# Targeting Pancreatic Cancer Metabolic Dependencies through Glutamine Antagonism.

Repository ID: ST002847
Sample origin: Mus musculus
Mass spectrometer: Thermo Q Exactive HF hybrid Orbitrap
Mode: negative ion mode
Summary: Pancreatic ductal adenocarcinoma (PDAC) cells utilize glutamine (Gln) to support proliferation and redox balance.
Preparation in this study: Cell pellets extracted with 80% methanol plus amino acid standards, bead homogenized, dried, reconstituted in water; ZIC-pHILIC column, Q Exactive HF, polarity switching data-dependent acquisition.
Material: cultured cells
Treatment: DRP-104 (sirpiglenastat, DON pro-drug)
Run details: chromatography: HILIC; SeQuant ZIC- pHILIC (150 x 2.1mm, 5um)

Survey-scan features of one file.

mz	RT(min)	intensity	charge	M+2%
121.8738	24.69	4.3e5	-	-
335.3964	24.69	3.9e5	-	-
692.7792	24.69	2.3e5	-	-
77.9907	24.69	2.1e5	-	-
294.9031	24.73	5.2e7	1	1
367.8813	24.73	3.0e7	1	-
440.8597	24.73	2.8e7	1	2
347.8852	24.73	2.7e7	1	-
162.9211	24.73	3.1e6	-	-
314.8992	24.73	2.7e6	1	-
228.8693	24.73	2.2e6	-	-
559.8122	24.73	2.1e6	1	-
453.8485	24.73	2.0e6	1	-
348.3865	24.73	1.6e6	2	-
579.8084	24.73	1.3e6	1	-
632.7893	24.73	1.2e6	1	-
334.7864	24.73	1.1e6	-	-
122.9420	24.73	1.1e6	-	-
526.8263	24.73	9.5e5	1	-
268.8453	24.73	7.9e5	-	-
685.7716	24.73	7.9e5	-	-
121.8945	24.73	7.6e5	-	-
188.8920	24.73	7.1e5	-	-
121.9165	24.73	6.2e5	-	-
121.8723	24.73	5.9e5	-	-
78.0238	24.73	5.6e5	-	-
78.0011	24.73	5.4e5	-	-
78.0123	24.73	4.9e5	-	-
738.7543	24.73	4.8e5	-	-
652.7866	24.73	4.6e5	-	-
484.8486	24.73	2.9e5	-	-
82.9734	24.73	2.5e5	-	-
315.4006	24.73	2.4e5	2	-
162.9589	24.76	1.4e8	1	1
228.9312	24.76	1.2e8	1	1
400.8672	24.76	8.2e7	1	1
334.8957	24.76	7.5e7	1	1
268.9239	24.76	4.6e7	1	1
506.8310	24.76	1.2e7	1	2
612.7948	24.76	8.4e6	1	-
546.8233	24.76	6.7e6	1	2
312.9134	24.76	3.1e6	-	-
401.3683	24.76	1.7e6	1	-
824.7218	24.76	1.6e6	1	6
480.8513	24.76	1.5e6	1	4
387.8771	24.76	7.0e5	-	-
121.8934	24.76	6.8e5	-	-
78.0003	24.76	4.9e5	-	-
78.0231	24.76	4.6e5	-	-
121.8711	24.76	4.3e5	-	-
771.7401	24.76	3.3e5	-	-
242.9442	24.76	3.2e5	-	-
100.9662	24.76	3.1e5	-	-
633.2917	24.76	2.5e5	-	-
121.8915	24.76	2.3e5	-	-
389.8752	24.76	2.2e5	-	-
791.7363	24.76	2.1e5	-	-
144.9741	24.79	1.0e6	-	-
718.7578	24.79	9.4e5	1	-
121.9189	24.79	5.8e5	-	-
295.4044	24.79	5.5e5	-	-
121.8750	24.79	5.5e5	-	-
78.0022	24.79	5.2e5	-	-
78.0137	24.79	3.9e5	-	-
560.3150	24.79	3.1e5	2	-
487.5856	24.79	3.0e5	-	-
190.9425	24.79	2.6e5	-	-
140.9769	24.82	8.3e6	-	-
96.9870	24.82	2.1e6	-	-
228.8671	24.82	1.9e6	-	-
184.9670	24.82	1.9e6	-	-
334.7834	24.82	9.9e5	-	-
122.9410	24.82	9.4e5	-	-
400.7195	24.82	9.3e5	-	-
294.8095	24.82	7.0e5	-	-
121.8973	24.82	6.7e5	-	-
188.8904	24.82	5.9e5	-	-
78.0029	24.82	5.0e5	-	-
78.0138	24.82	4.1e5	-	-
78.0253	24.82	4.1e5	-	-
347.7655	24.82	3.4e5	-	-
367.7513	24.82	3.3e5	-	-
77.9915	24.82	2.1e5	-	-
162.9966	24.85	3.0e6	-	-
145.9823	24.85	8.4e5	-	-
335.0091	24.85	7.6e5	-	-
401.0162	24.85	7.2e5	-	-
294.9970	24.85	5.8e5	-	-
269.0055	24.85	5.5e5	-	-
121.8952	24.85	5.4e5	-	-
189.9417	24.85	4.9e5	-	-
121.8732	24.85	4.8e5	-	-
348.0055	24.85	2.6e5	-	-
368.0120	24.85	2.5e5	-	-
441.0314	24.85	2.3e5	-	-
124.9704	24.85	2.2e5	-	-
166.9563	24.87	6.5e6	-	-
188.9864	24.87	5.1e5	-	-
78.0249	24.87	3.5e5	-	-
78.0362	24.87	2.2e5	-	-
